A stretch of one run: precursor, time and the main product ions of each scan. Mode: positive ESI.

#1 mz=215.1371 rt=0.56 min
Peak       m/z        rel_int
1          84.084     10
2          87.087     8
3          114.026    8
4          116.070    100
5          117.073    19
6          118.076    10
7          127.086    7
8          132.099    7
9          136.075    7
10         155.002    8
11         157.049    8
12         181.995    7
13         187.096    10
14         215.134    28

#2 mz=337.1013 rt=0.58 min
Peak       m/z        rel_int
1          86.065     8
2          118.030    7
3          119.050    7
4          123.112    8
5          127.086    14
6          157.058    9
7          172.037    7
8          208.060    8
9          217.001    8
10         251.096    9
11         285.221    7
12         324.121    7
13         330.683    7
14         337.103    100

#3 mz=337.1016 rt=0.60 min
Peak       m/z        rel_int
1          114.052    5
2          128.089    7
3          134.064    8
4          173.995    5
5          176.107    5
6          183.101    6
7          220.115    5
8          222.022    5
9          249.048    6
10         267.099    7
11         269.098    6
12         285.790    6
13         331.214    11
14         337.105    100

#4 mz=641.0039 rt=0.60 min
Peak       m/z        rel_int
1          75.049     12
2          129.944    15
3          144.056    15
4          204.083    15
5          245.040    12
6          273.129    11
7          317.059    14
8          336.913    11
9          360.967    13
10         375.064    14
11         410.227    13
12         470.187    11
13         602.023    100
14         641.001    79

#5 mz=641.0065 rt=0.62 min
Peak       m/z        rel_int
1          182.002    19
2          239.096    21
3          311.932    26
4          350.892    24
5          393.993    22
6          455.987    26
7          458.160    46
8          468.876    23
9          522.677    37
10         572.934    23
11         582.023    31
12         602.030    69
13         603.014    21
14         641.009    100

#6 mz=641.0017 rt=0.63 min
Peak       m/z        rel_int
1          138.058    18
2          248.919    20
3          257.940    15
4          261.088    16
5          263.845    19
6          311.942    16
7          362.356    14
8          400.001    14
9          435.533    18
10         455.952    16
11         521.985    30
12         562.017    19
13         602.033    65
14         640.999    100

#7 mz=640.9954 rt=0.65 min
Peak       m/z        rel_int
1          149.064    12
2          162.971    11
3          292.204    11
4          317.200    12
5          364.980    12
6          393.913    11
7          414.413    14
8          448.130    12
9          542.043    15
10         562.034    14
11         580.801    14
12         602.021    34
13         603.005    14
14         641.001    100

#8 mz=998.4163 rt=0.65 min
Peak       m/z        rel_int
1          126.037    9
2          168.057    14
3          204.085    100
4          205.087    13
5          233.016    9
6          311.971    9
7          366.125    10
8          392.727    11
9          426.994    9
10         483.541    10
11         611.642    9
12         687.664    11
13         862.332    12
14         879.957    10

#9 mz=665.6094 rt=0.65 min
Peak       m/z        rel_int
1          84.049     12
2          138.053    18
3          144.071    11
4          186.074    18
5          204.082    46
6          302.203    10
7          347.199    9
8          350.199    10
9          356.804    9
10         363.976    9
11         381.355    9
12         475.989    14
13         622.032    100
14         623.031    23

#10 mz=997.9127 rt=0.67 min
Peak       m/z        rel_int
1          126.054    19
2          138.059    9
3          168.065    18
4          186.063    9
5          204.087    100
6          205.087    15
7          336.175    9
8          366.138    12
9          379.302    12
10         461.548    9
11         622.030    15
12         674.492    17
13         703.927    13
14         860.165    12

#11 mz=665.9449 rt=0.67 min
Peak       m/z        rel_int
1          126.058    9
2          168.062    10
3          186.073    14
4          204.085    24
5          239.121    8
6          285.950    9
7          295.735    11
8          366.133    9
9          393.965    8
10         407.923    8
11         621.966    8
12         622.029    100
13         623.030    8
14         623.524    8

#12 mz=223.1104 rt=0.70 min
Peak       m/z        rel_int
1          118.064    3
2          119.072    12
3          120.081    12
4          129.074    4
5          130.067    3
6          134.100    4
7          143.072    8
8          158.095    22
9          176.105    100
10         177.107    19
11         223.107    10

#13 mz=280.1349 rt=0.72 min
Peak       m/z        rel_int
1          116.070    45
2          119.049    4
3          124.985    4
4          136.075    100
5          137.082    7
6          149.023    8
7          150.057    10
8          151.071    6
9          152.059    4
10         160.957    6
11         167.083    6
12         174.012    5
13         262.112    5
14         280.133    9

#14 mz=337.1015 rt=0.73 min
Peak       m/z        rel_int
1          89.107     8
2          106.025    9
3          192.070    9
4          192.107    10
5          193.104    12
6          197.019    10
7          263.062    11
8          331.222    11
9          331.271    8
10         335.095    13
11         335.154    10
12         335.205    8
13         335.227    9
14         337.107    100

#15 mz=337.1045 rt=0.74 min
Peak       m/z        rel_int
1          120.079    12
2          123.051    12
3          135.065    11
4          139.038    11
5          140.065    8
6          167.147    12
7          189.038    9
8          192.098    24
9          193.100    16
10         299.139    9
11         310.887    9
12         331.209    11
13         335.150    19
14         337.100    100

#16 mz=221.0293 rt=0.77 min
Peak       m/z        rel_int
1          84.962     5
2          101.026    6
3          105.038    6
4          115.055    5
5          117.054    4
6          118.063    9
7          119.068    7
8          132.082    5
9          145.063    5
10         147.116    4
11         158.092    7
12         173.003    5
13         176.105    100
14         177.108    14

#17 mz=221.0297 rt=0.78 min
Peak       m/z        rel_int
1          116.061    6
2          118.064    6
3          119.072    12
4          120.015    6
5          130.060    6
6          143.066    6
7          158.098    20
8          159.100    7
9          175.996    9
10         176.106    100
11         177.052    6
12         177.074    10
13         191.016    6
14         219.016    7

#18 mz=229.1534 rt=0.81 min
Peak       m/z        rel_int
1          86.079     10
2          86.098     68
3          87.102     8
4          103.059    8
5          109.099    8
6          116.070    96
7          117.073    8
8          128.095    10
9          163.935    8
10         171.109    11
11         181.948    15
12         184.100    9
13         224.029    11
14         229.150    100

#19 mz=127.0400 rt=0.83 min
Peak       m/z        rel_int
1          82.073     15
2          84.960     60
3          90.948     9
4          98.974     6
5          99.006     9
6          102.971    15
7          110.032    5
8          116.944    10
9          120.963    6
10         120.979    7
11         127.038    100

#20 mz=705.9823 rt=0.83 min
Peak       m/z        rel_int
1          168.063    7
2          285.014    6
3          366.086    6
4          457.115    7
5          501.854    15
6          540.026    8
7          542.313    7
8          586.356    8
9          602.023    28
10         622.025    11
11         643.948    7
12         644.012    100
13         645.014    14
14         705.980    52

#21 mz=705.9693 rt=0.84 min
Peak       m/z        rel_int
1          139.058    5
2          318.095    6
3          373.957    6
4          474.203    6
5          509.043    6
6          530.925    5
7          582.000    5
8          602.014    8
9          622.034    5
10         629.173    5
11         643.888    5
12         644.013    100
13         645.017    18
14         646.020    7

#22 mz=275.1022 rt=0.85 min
Peak       m/z        rel_int
1          85.102     8
2          114.036    43
3          116.069    18
4          124.070    10
5          128.104    10
6          129.111    16
7          132.047    31
8          210.083    8
9          234.031    10
10         252.958    8
11         257.095    57
12         258.107    11
13         273.179    9
14         275.104    100

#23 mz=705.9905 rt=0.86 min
Peak       m/z        rel_int
1          84.963     6
2          197.019    7
3          204.085    9
4          250.857    6
5          277.071    9
6          297.047    6
7          310.304    7
8          387.119    6
9          602.019    22
10         622.028    9
11         641.499    10
12         643.930    9
13         644.016    100
14         645.010    27

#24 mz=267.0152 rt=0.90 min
Peak       m/z        rel_int
1          140.104    7
2          171.004    8
3          175.010    9
4          177.101    8
5          177.160    8
6          193.015    36
7          194.015    7
8          195.032    12
9          211.024    100
10         212.032    12
11         217.035    7
12         229.036    19
13         239.023    17
14         257.038    21

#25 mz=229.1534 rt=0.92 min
Peak       m/z        rel_int
1          86.098     56
2          116.070    76
3          118.091    9
4          118.942    6
5          121.068    16
6          122.067    8
7          135.948    11
8          149.098    6
9          170.108    6
10         178.022    6
11         181.948    10
12         183.075    6
13         211.001    6
14         229.151    100

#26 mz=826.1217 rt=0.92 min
Peak       m/z        rel_int
1          146.059    8
2          159.093    4
3          188.070    27
4          203.044    7
5          205.094    24
6          206.097    7
7          269.926    5
8          311.943    4
9          393.969    6
10         540.008    6
11         621.964    8
12         622.030    100
13         623.030    15
14         644.011    20

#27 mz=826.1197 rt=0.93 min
Peak       m/z        rel_int
1          188.070    17
2          203.054    3
3          205.095    35
4          206.095    4
5          455.979    4
6          540.003    7
7          622.032    100
8          623.038    16
9          644.006    18

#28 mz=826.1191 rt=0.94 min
Peak       m/z        rel_int
1          146.059    4
2          188.071    12
3          205.096    34
4          206.098    3
5          622.030    100
6          623.027    11
7          644.010    13

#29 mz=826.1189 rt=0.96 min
Peak       m/z        rel_int
1          188.067    16
2          205.094    39
3          540.005    4
4          622.029    100
5          623.033    11
6          624.035    4
7          644.008    8

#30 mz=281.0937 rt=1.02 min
Peak       m/z        rel_int
1          95.085     7
2          111.121    7
3          133.030    8
4          136.062    100
5          137.060    9
6          162.041    30
7          193.159    7
8          202.089    7
9          208.060    13
10         227.053    13
11         234.032    9
12         248.134    30
13         279.149    8
14         281.096    21

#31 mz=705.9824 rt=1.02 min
Peak       m/z        rel_int
1          159.000    6
2          287.947    8
3          439.127    7
4          512.749    9
5          561.862    7
6          582.029    12
7          602.020    11
8          644.013    100
9          645.011    12
10         661.992    6
11         684.678    6
12         685.983    6
13         703.990    6
14         705.984    48

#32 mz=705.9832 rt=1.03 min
Peak       m/z        rel_int
1          163.820    4
2          204.082    4
3          213.002    4
4          310.929    8
5          435.972    5
6          455.987    4
7          481.492    4
8          499.102    4
9          602.020    8
10         614.968    4
11         622.022    11
12         644.012    100
13         645.012    21
14         705.985    33

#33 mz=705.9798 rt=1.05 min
Peak       m/z        rel_int
1          84.058     6
2          120.987    5
3          413.656    5
4          427.081    4
5          540.017    9
6          563.930    5
7          597.945    5
8          601.987    6
9          602.029    17
10         606.448    5
11         640.992    6
12         644.011    100
13         645.014    17
14         705.979    23

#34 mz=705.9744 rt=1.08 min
Peak       m/z        rel_int
1          83.021     7
2          356.965    7
3          365.041    7
4          414.269    8
5          541.197    7
6          547.587    7
7          602.019    12
8          605.953    7
9          622.032    10
10         641.522    8
11         643.931    7
12         644.010    100
13         645.013    36
14         646.005    8

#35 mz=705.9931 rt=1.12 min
Peak       m/z        rel_int
1          331.157    7
2          358.897    7
3          373.956    11
4          385.044    7
5          506.670    9
6          552.479    8
7          580.809    7
8          602.027    22
9          622.034    19
10         623.025    12
11         641.035    11
12         644.008    100
13         645.017    20
14         646.014    16

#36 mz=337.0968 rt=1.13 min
Peak       m/z        rel_int
1          81.072     31
2          126.977    26
3          130.064    26
4          149.054    24
5          156.075    49
6          195.015    28
7          250.912    35
8          261.102    25
9          281.051    26
10         290.917    28
11         303.229    32
12         314.871    31
13         331.219    100
14         335.130    39

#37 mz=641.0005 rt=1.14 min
Peak       m/z        rel_int
1          186.959    7
2          313.209    8
3          331.940    11
4          373.947    7
5          467.021    9
6          518.011    9
7          543.846    11
8          582.020    10
9          589.523    9
10         602.023    33
11         618.989    7
12         625.196    8
13         637.966    15
14         641.005    100

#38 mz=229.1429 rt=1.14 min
Peak       m/z        rel_int
1          85.068     6
2          85.964     3
3          86.099     29
4          108.057    4
5          116.070    100
6          117.075    8
7          129.935    3
8          153.026    4
9          180.013    4
10         186.956    3
11         202.965    5
12         208.075    5
13         219.011    4
14         222.962    4

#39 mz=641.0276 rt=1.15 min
Peak       m/z        rel_int
1          206.971    26
2          268.993    26
3          269.944    29
4          271.024    28
5          320.011    28
6          330.917    24
7          341.209    28
8          393.972    36
9          410.984    33
10         457.976    28
11         538.599    28
12         591.831    25
13         602.018    100
14         603.011    43

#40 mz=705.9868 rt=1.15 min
Peak       m/z        rel_int
1          248.912    9
2          387.098    8
3          460.498    6
4          469.154    6
5          522.538    7
6          577.959    6
7          602.024    12
8          603.014    7
9          637.045    6
10         644.012    100
11         645.001    10
12         677.999    6
13         697.980    7
14         705.981    45

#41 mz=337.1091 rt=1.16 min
Peak       m/z        rel_int
1          76.023     45
2          130.065    100
3          168.865    39
4          192.076    39
5          213.020    40
6          214.100    31
7          214.951    37
8          260.050    40
9          279.053    34
10         308.152    42
11         319.123    37
12         321.260    42
13         331.214    66
14         333.955    32

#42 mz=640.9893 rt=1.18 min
Peak       m/z        rel_int
1          126.055    16
2          343.014    11
3          422.221    11
4          475.555    13
5          515.496    14
6          517.995    11
7          539.997    12
8          582.011    17
9          602.017    35
10         603.026    12
11         604.042    18
12         637.392    11
13         639.292    10
14         640.998    100

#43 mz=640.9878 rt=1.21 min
Peak       m/z        rel_int
1          200.029    19
2          247.926    16
3          247.995    14
4          291.998    14
5          310.829    14
6          435.991    19
7          540.022    30
8          542.000    20
9          560.123    15
10         582.003    33
11         602.022    100
12         603.026    21
13         612.042    20
14         620.739    15

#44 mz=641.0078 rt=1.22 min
Peak       m/z        rel_int
1          181.036    5
2          263.942    7
3          309.959    9
4          318.003    6
5          333.952    5
6          393.982    5
7          435.989    5
8          475.996    5
9          540.025    7
10         582.005    6
11         593.805    7
12         602.018    49
13         627.760    5
14         641.005    100

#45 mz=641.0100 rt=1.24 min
Peak       m/z        rel_int
1          127.074    11
2          203.014    12
3          247.932    14
4          269.932    15
5          352.430    13
6          367.141    13
7          393.970    24
8          421.695    18
9          456.995    16
10         550.824    15
11         582.022    15
12         602.019    57
13         613.514    15
14         641.008    100

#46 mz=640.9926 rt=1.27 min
Peak       m/z        rel_int
1          103.886    17
2          300.996    17
3          303.060    18
4          331.217    25
5          397.958    18
6          445.680    17
7          456.009    18
8          518.004    19
9          538.018    19
10         551.188    18
11         552.433    17
12         562.005    24
13         583.013    19
14         602.027    100

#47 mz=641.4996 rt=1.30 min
Peak       m/z        rel_int
1          158.924    23
2          164.998    37
3          203.975    28
4          233.010    22
5          252.925    21
6          333.943    25
7          435.980    21
8          458.496    26
9          500.489    25
10         517.996    25
11         582.012    40
12         602.023    100
13         603.014    23
14         621.919    32

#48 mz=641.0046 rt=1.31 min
Peak       m/z        rel_int
1          227.951    8
2          299.677    7
3          333.657    8
4          373.046    8
5          397.488    9
6          413.833    8
7          435.960    8
8          476.563    9
9          496.485    9
10         499.995    10
11         539.998    11
12         583.034    8
13         602.019    60
14         641.000    100

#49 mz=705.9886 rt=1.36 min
Peak       m/z        rel_int
1          249.994    8
2          251.074    7
3          407.014    7
4          602.021    8
5          602.073    8
6          603.031    10
7          622.037    9
8          641.002    11
9          643.919    10
10         644.009    100
11         644.759    7
12         645.009    27
13         679.216    7
14         705.984    46

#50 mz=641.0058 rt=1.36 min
Peak       m/z        rel_int
1          247.939    16
2          317.006    16
3          351.970    21
4          393.980    18
5          517.997    16
6          522.000    17
7          541.234    15
8          542.007    30
9          562.013    18
10         602.022    100
11         603.030    25
12         617.973    20
13         637.968    27
14         641.005    85

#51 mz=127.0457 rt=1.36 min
Peak       m/z        rel_int
1          83.047     10
2          83.975     13
3          84.962     100
4          87.953     14
5          98.058     21
6          99.004     16
7          102.968    30
8          109.030    18
9          114.042    18
10         116.973    11

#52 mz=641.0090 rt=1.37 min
Peak       m/z        rel_int
1          246.939    10
2          289.976    9
3          354.942    15
4          453.991    12
5          480.473    10
6          537.200    10
7          548.407    9
8          558.079    9
9          562.016    10
10         582.002    23
11         602.017    60
12         618.988    12
13         622.026    18
14         641.000    100

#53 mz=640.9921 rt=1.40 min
Peak       m/z        rel_int
1          186.073    10
2          256.081    10
3          309.949    8
4          324.789    8
5          328.890    10
6          360.211    10
7          408.019    12
8          471.986    10
9          540.007    12
10         571.690    12
11         573.741    10
12         582.013    21
13         602.024    100
14         622.296    9

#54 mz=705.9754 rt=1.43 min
Peak       m/z        rel_int
1          83.025     6
2          340.234    5
3          406.907    6
4          493.451    5
5          558.015    6
6          562.005    5
7          582.008    6
8          602.019    12
9          618.243    5
10         641.473    7
11         643.915    7
12         644.012    100
13         645.019    7
14         705.982    37

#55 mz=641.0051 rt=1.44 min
Peak       m/z        rel_int
1          215.046    6
2          290.916    8
3          298.995    11
4          501.995    6
5          517.998    8
6          528.371    6
7          562.007    6
8          562.949    6
9          585.053    6
10         597.974    8
11         602.024    29
12         603.027    11
13         622.031    12
14         641.008    100

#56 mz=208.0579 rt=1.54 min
Peak       m/z        rel_int
1          97.994     6
2          116.050    5
3          121.072    4
4          125.986    4
5          144.044    7
6          162.054    100
7          163.059    4
8          163.977    3
9          183.005    3
10         190.050    17
11         190.091    4
12         193.122    4
13         199.117    4
14         208.057    26

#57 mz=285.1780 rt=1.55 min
Peak       m/z        rel_int
1          107.088    7
2          142.121    100
3          143.126    10
4          192.036    7
5          194.029    11
6          218.973    10
7          222.132    9
8          235.079    7
9          242.032    12
10         246.012    8
11         253.130    15
12         265.018    9
13         269.170    9
14         285.179    40

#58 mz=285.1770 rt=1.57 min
Peak       m/z        rel_int
1          86.100     7
2          89.066     11
3          110.072    7
4          125.100    10
5          130.123    7
6          137.062    14
7          138.133    7
8          142.121    100
9          143.124    9
10         264.026    10
11         264.942    8
12         275.153    7
13         282.027    29
14         285.181    44

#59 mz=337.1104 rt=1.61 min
Peak       m/z        rel_int
1          97.065     86
2          162.896    69
3          176.925    80
4          193.162    71
5          210.038    91
6          235.952    77
7          238.051    100
8          252.074    69
9          269.024    60
10         282.025    57
11         297.231    80
12         313.204    77
13         331.183    77
14         335.228    71

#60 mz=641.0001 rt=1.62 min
Peak       m/z        rel_int
1          331.204    13
2          338.009    11
3          455.979    26
4          512.945    10
5          517.997    14
6          559.213    11
7          582.011    30
8          602.021    74
9          603.048    17
10         604.026    12
11         605.218    10
12         619.966    10
13         630.986    10
14         641.002    100

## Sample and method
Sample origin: Homo sapiens
Instrument: impact
Material: feces
Time: day 18
Method: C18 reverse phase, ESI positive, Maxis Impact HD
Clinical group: healthy
Extract: ethanol-water (9:1)
Data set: Malawi Legume Study
